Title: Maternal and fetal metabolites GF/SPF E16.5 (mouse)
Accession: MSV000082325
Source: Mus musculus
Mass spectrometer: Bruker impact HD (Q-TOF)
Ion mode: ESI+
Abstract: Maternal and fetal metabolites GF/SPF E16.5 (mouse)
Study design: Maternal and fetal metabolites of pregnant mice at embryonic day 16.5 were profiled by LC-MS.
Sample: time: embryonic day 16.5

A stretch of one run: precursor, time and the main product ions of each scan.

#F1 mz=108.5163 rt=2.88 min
97.5167|106
98.5105|999

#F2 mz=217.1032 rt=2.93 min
86.0981|115
90.9734|43
163.1479|107
169.9425|79
193.9745|87
196.0119|122
206.1221|126
217.1064|999

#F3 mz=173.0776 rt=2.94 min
97.9916|76
125.9601|68
126.0986|47
131.9325|87
132.0024|63
132.9589|76
136.9587|58
142.0717|39
142.1370|92
147.1650|87
149.9447|168
149.9820|55
150.0085|123
151.9417|71
154.9654|79
167.9529|123
171.0583|73
173.0782|999

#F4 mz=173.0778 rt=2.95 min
86.9510|63
131.9316|166
131.9514|95
133.9258|111
140.0304|194
146.9816|103
149.9393|134
149.9749|47
150.0117|166
150.9395|122
154.1190|83
154.9216|115
167.9462|253
167.9721|91
173.0768|999

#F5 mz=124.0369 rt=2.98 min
99.9479|437
106.0286|416
113.9485|520
113.9644|811
121.0419|666
124.0357|999

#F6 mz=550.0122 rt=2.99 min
115.9602|98
119.9589|123
120.0841|176
160.9785|94
175.9883|86
187.9501|127
219.0313|180
263.9290|111
296.2591|233
302.9743|90
305.8217|82
322.9276|213
334.1683|106
336.9465|164
342.9173|139
425.9548|86
451.9468|139
492.9985|115
494.5108|131
499.0068|82
510.7116|111
511.0229|135
519.4850|94
526.0043|90
526.5032|106
526.9283|102
526.9910|999
527.0419|176
527.4885|205
528.0060|123
529.4933|111
531.4872|98
537.0091|94
537.9962|229
540.4874|119
545.9718|86

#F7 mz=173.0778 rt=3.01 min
124.9559|112
131.9279|207
149.9679|101
150.0023|138
150.9667|165
154.0380|154
155.9707|127
167.0134|117
167.9639|58
168.9751|127
173.0770|999

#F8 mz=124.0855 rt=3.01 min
83.0594|279
113.9644|612
121.9889|344
124.0822|999

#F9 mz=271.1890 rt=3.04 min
96.0434|36
101.0551|44
145.0992|70
166.1285|44
176.0587|33
181.0839|52
189.9780|44
193.1528|39
195.1283|30
203.1258|53
211.0951|30
225.0200|38
228.9851|34
232.1819|45
233.9702|52
251.0600|41
251.2004|45
252.2084|23
252.8396|55
253.0484|55
255.1611|175
256.2590|28
257.1827|38
269.1082|41
271.1862|999

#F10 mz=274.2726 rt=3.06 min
76.0132|56
83.0210|58
97.0625|52
136.0614|37
137.0058|82
146.9873|41
168.0952|54
198.0116|54
205.0530|34
215.9262|52
231.1185|52
238.9990|28
253.0156|54
254.9921|75
256.1297|60
256.2590|60
269.0615|45
270.0666|56
274.2752|999

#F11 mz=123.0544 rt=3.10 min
96.0096|77
99.9481|60
113.9697|253
123.0542|999

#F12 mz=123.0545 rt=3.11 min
106.0263|117
109.0260|84
123.0533|999

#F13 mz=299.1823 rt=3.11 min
81.0682|53
163.0327|82
165.1344|82
173.9909|61
186.1022|65
199.1479|55
205.8620|41
209.1146|53
211.0929|49
231.9269|49
234.0186|49
251.0326|43
259.1131|51
280.2379|33
284.1800|61
290.9717|61
292.9068|35
299.1822|999

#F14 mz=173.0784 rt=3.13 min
85.0963|60
90.8999|36
131.9325|52
132.9595|33
133.9265|49
137.9632|58
139.9827|47
149.9363|77
155.9769|77
156.9876|137
167.9505|44
171.1177|85
173.0771|999

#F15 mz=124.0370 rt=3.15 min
84.9612|529
100.0045|666
100.0196|686
113.9689|999

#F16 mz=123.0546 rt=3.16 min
78.0340|61
95.0590|47
113.9627|102
123.0544|999

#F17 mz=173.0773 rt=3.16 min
90.9285|86
102.9473|109
131.9300|328
131.9984|133
134.9950|86
145.0669|129
149.9375|109
149.9619|62
150.9717|90
153.0917|94
154.9679|94
155.9787|156
173.0766|999

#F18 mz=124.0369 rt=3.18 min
90.9283|999
100.9968|594
114.0222|972
124.0377|621

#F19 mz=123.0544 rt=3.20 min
79.0174|37
96.0405|96
98.9416|82
113.9636|147
123.0560|999

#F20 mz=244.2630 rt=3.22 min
131.9729|63
161.0813|101
173.9865|94
191.1765|70
201.8471|70
201.9720|66
203.9935|77
244.2603|999

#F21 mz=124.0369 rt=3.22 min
80.0465|189
113.9597|142
124.0370|999

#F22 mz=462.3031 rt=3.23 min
103.0587|26
131.0926|25
133.0980|45
137.1344|30
145.1029|68
147.1169|42
149.1330|35
157.0988|103
158.1050|28
159.1112|65
175.1442|48
183.1157|39
185.1317|71
187.1545|25
189.1028|36
190.0883|267
201.1592|35
211.1471|45
213.1608|51
215.1816|55
217.1243|27
247.0189|25
253.1904|57
255.2101|56
263.0957|25
271.2013|27
273.2166|29
290.0271|25
317.1547|32
323.2698|51
427.2625|54
444.1760|25
444.2964|315
445.2960|79
446.2876|31
462.3027|999

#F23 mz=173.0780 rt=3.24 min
90.9006|58
131.9309|77
132.1038|66
133.9317|109
140.9793|98
149.9087|171
149.9414|98
151.9432|146
153.9376|73
155.1109|55
155.9710|157
156.0373|102
173.0755|999

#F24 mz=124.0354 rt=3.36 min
80.0505|657
90.9456|742
99.9524|999
113.0576|571

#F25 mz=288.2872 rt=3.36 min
100.0778|112
102.0564|74
111.0450|63
145.0629|88
166.1013|70
170.0435|84
177.0152|91
200.0245|67
218.8683|130
222.9854|133
226.1045|147
227.1403|84
243.1172|88
243.9268|98
245.1138|49
247.0504|70
259.0510|67
263.9023|60
268.2634|529
269.1711|74
269.2365|70
269.2665|273
273.1759|77
286.2722|249
288.2874|999

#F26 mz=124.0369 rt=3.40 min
84.9543|368
90.9487|657
99.9480|999
100.9439|815
108.9568|815

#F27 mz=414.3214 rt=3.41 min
85.0271|98
97.1010|41
119.0863|70
186.9891|87
193.0186|39
230.0274|50
233.1507|41
235.0909|37
242.0443|65
262.1615|37
263.1427|39
271.1499|41
272.9698|107
275.9265|46
296.1765|26
307.9690|35
314.9769|46
323.8592|41
341.1627|41
343.1872|52
356.8117|44
372.8365|52
379.1898|24
393.0779|54
397.3115|65
406.9684|41
414.3218|999

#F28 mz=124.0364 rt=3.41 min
80.0491|999
113.9618|541

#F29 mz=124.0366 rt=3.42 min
84.9597|619
96.0435|785
99.9466|999
115.9641|547
124.0405|857

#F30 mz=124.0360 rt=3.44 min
113.9605|999
115.9415|541
115.9639|375
124.0374|395

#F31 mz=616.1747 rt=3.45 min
86.0941|27
142.1048|26
154.9716|28
174.1065|32
184.0720|25
195.9920|37
264.9244|33
287.9472|25
353.1035|30
411.1828|29
438.1849|26
438.9855|25
471.2238|31
480.9286|33
482.1157|73
484.1263|25
490.4706|29
494.0098|24
496.1556|82
497.1444|106
498.1509|256
499.1449|33
502.4906|29
518.9394|25
528.1211|36
557.1655|480
558.1655|160
559.1652|26
560.1434|32
567.1682|35
592.3013|26
613.7779|25
614.1762|58
614.2073|51
614.3378|29
616.1764|999

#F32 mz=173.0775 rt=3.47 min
84.9298|55
91.9056|62
131.9289|82
133.9274|62
149.9406|44
149.9857|75
150.0148|116
151.9405|89
155.9744|41
158.0759|65
173.0765|999

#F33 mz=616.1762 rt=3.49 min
76.0431|12
80.9474|15
145.0161|11
167.0299|12
176.9741|10
197.2004|14
218.9188|10
305.1726|11
357.0106|15
426.8512|13
452.2505|10
460.3661|12
468.9586|10
470.1197|13
471.2834|10
482.1209|14
483.1299|19
484.0826|12
484.1280|13
497.1423|35
498.1490|161
499.1610|26
500.1535|21
512.1771|11
528.1293|10
554.0980|10
555.1416|14
555.1824|22
557.1647|240
557.9970|10
558.1657|107
559.1660|17
578.5423|10
600.7768|14
614.1832|115
616.1774|999

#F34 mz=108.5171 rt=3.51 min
87.0066|124
89.5078|76
96.0094|132
98.5122|999

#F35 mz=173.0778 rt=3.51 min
87.0419|95
90.9061|51
129.1011|66
149.9382|162
150.0083|44
150.9883|81
154.9653|77
155.0687|107
155.9735|99
156.9763|59
167.9417|77
167.9775|158
168.9776|140
170.9549|70
173.0793|999

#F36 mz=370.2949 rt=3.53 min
85.0271|361
91.0527|35
101.0564|52
105.0468|48
109.0983|52
135.1181|58
145.0916|56
160.0951|62
167.1408|62
167.1855|56
174.9926|37
229.1519|31
251.1535|89
268.2234|48
268.2595|46
280.9658|64
304.9792|27
308.1624|50
310.2346|37
311.0320|69
319.7508|35
329.1539|33
335.0865|39
341.1865|37
341.2567|67
343.1816|42
356.2072|73
357.2151|33
366.0838|56
366.1734|31
368.4303|40
368.7202|60
370.2986|999

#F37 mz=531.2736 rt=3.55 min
78.0452|41
81.0301|35
92.9581|34
95.0067|32
111.0459|48
115.1221|33
118.0871|38
119.0853|999
120.0910|162
133.0673|94
134.0673|61
135.0734|42
157.0945|49
169.0153|47
173.9595|37
190.1088|43
205.0206|42
210.8982|34
230.8171|42
237.1546|33
243.1011|30
263.1284|139
295.1191|32
393.9787|38
397.2038|92
398.2006|91
411.1753|41
434.6969|35
437.1839|70
453.1577|51
465.0079|72
469.0733|35
482.2630|34
497.2058|35
529.1598|33
531.2797|205

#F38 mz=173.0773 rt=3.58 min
89.9361|114
95.0489|76
130.0595|95
131.9283|67
149.9577|193
156.9746|67
168.9765|124
173.0774|999

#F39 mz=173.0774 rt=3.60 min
84.0432|65
90.9027|48
102.9428|67
131.0242|65
131.9346|67
149.9442|124
150.9677|69
154.9631|48
167.9506|86
173.0775|999

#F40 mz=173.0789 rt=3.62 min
90.9403|68
131.9265|118
149.9417|121
150.0138|56
167.9493|162
170.0864|44
173.0764|999
